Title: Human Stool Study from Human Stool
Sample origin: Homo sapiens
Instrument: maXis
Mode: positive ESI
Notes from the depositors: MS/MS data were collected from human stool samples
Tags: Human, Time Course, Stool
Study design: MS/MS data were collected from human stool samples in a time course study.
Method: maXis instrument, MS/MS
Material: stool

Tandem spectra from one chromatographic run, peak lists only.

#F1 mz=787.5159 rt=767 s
peak_mz;Relative intensity
787.5161;100.0
395.2406;22.7
405.2805;9.1
396.2438;5.6
393.2746;5.0
486.2408;5.0
504.2981;4.4
376.3318;4.2
505.3472;4.1
152.1319;4.0
454.3178;4.0
485.1856;4.0
541.4302;4.0
504.2396;4.0
350.1956;3.9
188.0883;3.9
203.1735;3.9
429.0099;3.9
247.1941;3.8
366.3273;3.8
466.7604;3.8
135.1144;3.7
187.0376;3.7
189.0956;3.7
402.2516;3.7
117.0671;3.7
283.2542;3.7
448.4057;3.7

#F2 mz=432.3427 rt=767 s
peak_mz;Relative intensity
151.0697;100.0
414.3326;39.1
191.0997;28.1
415.3351;27.9
150.0615;17.9
152.0745;16.1
203.0962;11.2
177.0849;11.0
192.1024;9.9
164.0780;6.5
165.0859;5.9
189.0828;5.9
137.0537;5.5
112.9968;5.4
203.1395;5.3
135.0749;5.0
150.9793;5.0
205.1123;4.6
349.2328;4.5
163.0701;4.5
149.0936;4.3
324.3409;4.2
163.1078;4.1
120.0759;4.0
243.0614;4.0
300.6792;4.0
152.1038;3.9
193.0714;3.9

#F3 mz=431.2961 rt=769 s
peak_mz;Relative intensity
151.0690;100.0
414.3308;60.4
191.1000;45.0
431.2971;29.6
415.3362;22.5
150.0611;17.7
175.0698;14.5
123.0742;14.2
95.0856;11.7
177.0842;10.5
164.0750;10.2
189.0796;9.4
190.0875;8.8
160.0783;7.9
165.0827;7.9
120.0790;7.8
203.0983;7.5
137.1263;7.3
416.3310;7.2
206.1157;6.9
162.0628;6.0
310.7754;5.6
205.1142;5.5
159.1297;5.3
149.0928;5.2
123.9418;5.1
225.8649;5.1
166.1248;5.0

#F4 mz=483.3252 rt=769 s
peak_mz;Relative intensity
483.3243;100.0
481.3415;41.8
319.2469;37.5
255.2149;29.3
298.9496;27.3
254.9323;25.8
302.9782;23.2
293.9447;23.0
405.0640;22.4
227.0921;21.9
156.0128;21.4
256.9038;20.9
326.9833;20.2
222.0662;19.1
313.2753;19.1
286.9502;18.6
195.0487;18.4
391.9913;18.4
308.9454;18.1
324.9813;18.1
274.9099;17.9
179.0101;17.1
262.9896;17.1
121.0971;16.8
155.0114;16.8
270.9459;16.8
294.9406;16.8
481.2947;16.8

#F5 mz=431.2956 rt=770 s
peak_mz;Relative intensity
151.0701;100.0
414.3320;59.3
150.0624;29.2
191.0996;25.9
152.0763;24.3
431.2966;18.4
163.0689;13.0
415.3323;12.9
232.1422;12.8
149.1264;11.4
217.1163;9.5
192.1023;8.8
124.0790;8.0
177.0841;7.4
131.0695;7.3
231.1282;7.1
159.1241;6.7
205.1114;6.6
189.0832;6.2
105.0664;6.1
165.0856;6.1
199.1460;5.7
162.9023;5.7
167.1048;5.6
376.1917;5.5
158.9210;5.4
225.0321;5.4
233.0729;5.4

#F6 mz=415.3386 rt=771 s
peak_mz;Relative intensity
151.0702;100.0
191.0991;19.5
152.0753;14.9
177.0811;12.4
192.1019;7.7
161.1259;7.5
205.1115;5.7
273.2118;5.7
255.2007;5.4
162.9797;5.2
149.0893;5.1
253.1832;4.8
165.0865;4.6
95.0828;4.5
178.0875;3.8
137.1349;3.7
232.7423;3.6
110.1005;3.4
177.1239;3.4
123.0852;3.4
119.0806;3.3
136.0494;3.3
205.0107;3.3
159.1129;3.3
173.0892;3.3
219.1228;3.2
221.0868;3.2
307.7934;3.2

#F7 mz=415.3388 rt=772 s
peak_mz;Relative intensity
151.0705;100.0
191.1011;27.7
152.0715;14.3
205.1156;9.3
165.0832;7.5
111.1136;7.4
271.1955;7.3
397.3301;7.2
413.3020;6.5
255.2055;5.8
147.1087;5.5
161.1258;5.5
150.9621;5.0
174.9888;4.8
48.9317;4.7
177.0854;4.6
123.0206;4.5
137.1295;4.5
190.0903;4.4
201.1328;4.3
192.1003;4.2
206.1174;4.2
273.2078;4.2
159.1064;4.1
163.1432;4.1
173.0223;4.1
207.0276;4.1
54.9115;4.0

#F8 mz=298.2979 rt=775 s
peak_mz;Relative intensity
298.2979;100.0
117.9536;14.3
217.8747;13.5
215.8824;12.2
228.1767;10.2
233.8917;10.1
138.1229;9.9
235.8577;9.8
257.2350;9.7
165.0683;9.4
109.0958;9.2
114.0840;8.9
147.1088;8.9
172.1215;8.4
186.9912;8.4
256.2549;8.4
161.1362;8.3
216.8759;8.3
141.1293;8.2
145.0948;8.2
260.9399;8.2
281.3037;8.2
283.1704;8.2
124.9284;8.0
233.8685;8.0
255.1321;8.0
174.1563;7.9
233.1213;7.9

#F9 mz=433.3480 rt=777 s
peak_mz;Relative intensity
151.0697;100.0
191.0978;39.4
152.0731;23.1
433.3424;20.1
165.0829;19.2
216.1298;15.9
217.1317;15.9
151.1382;14.6
375.1823;14.4
205.1155;14.0
173.0928;13.6
167.0622;13.1
214.1181;12.1
169.0233;11.7
150.0608;11.6
192.1020;11.1
188.1001;10.8
239.2059;10.1
111.1101;10.0
175.0757;10.0
349.2435;10.0
161.8939;9.7
350.1839;9.6
430.4638;9.6
153.9513;9.2
385.1667;9.2
123.0824;9.0
292.9976;9.0

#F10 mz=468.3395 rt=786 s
peak_mz;Relative intensity
468.3391;100.0
186.0571;34.8
305.2691;25.8
126.0174;12.8
217.0273;11.4
294.9819;10.1
322.3148;9.0
109.0998;8.6
170.9893;8.6
186.0876;8.4
330.1629;8.4
313.1815;8.3
122.9592;8.2
217.1386;7.9
271.2314;7.8
361.2627;7.7
369.2363;7.7
446.2119;7.7
259.1999;7.6
158.9739;7.5
466.3379;7.5
153.0725;7.4
212.0778;7.2
133.0249;7.0
466.6666;6.8
187.0611;6.6
292.1552;6.6
357.2203;6.6

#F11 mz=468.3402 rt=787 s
peak_mz;Relative intensity
468.3394;100.0
186.0584;25.7
305.2661;12.8
231.1686;11.2
327.2188;11.1
181.0447;10.1
157.0999;9.0
164.0284;8.4
111.1230;7.8
159.0141;7.7
337.1632;7.7
465.2938;7.7
395.4840;7.6
209.0494;7.4
245.0585;7.2
249.0576;7.1
254.9201;7.1
421.2933;7.1
427.9410;7.1
187.0630;7.0
155.0092;6.8
221.0665;6.8
225.1608;6.8
164.1761;6.7
204.0900;6.7
465.3814;6.7
139.0710;6.6
159.0818;6.5

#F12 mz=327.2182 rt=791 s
peak_mz;Relative intensity
327.2175;100.0
233.8934;14.1
215.8813;13.9
109.0982;12.7
135.1143;12.3
235.8888;12.0
192.8693;11.7
249.1151;11.7
147.0760;10.6
210.1265;10.6
285.2689;9.8
165.0107;9.3
241.8681;9.3
148.0854;9.0
117.1087;8.5
303.2890;8.5
256.8894;8.4
185.0081;8.2
100.9537;8.1
156.1006;7.7
200.1910;7.7
213.1135;7.7
269.1807;7.7
123.1141;7.6
140.9815;7.6
161.1246;7.6
232.8590;7.6
285.3070;7.6
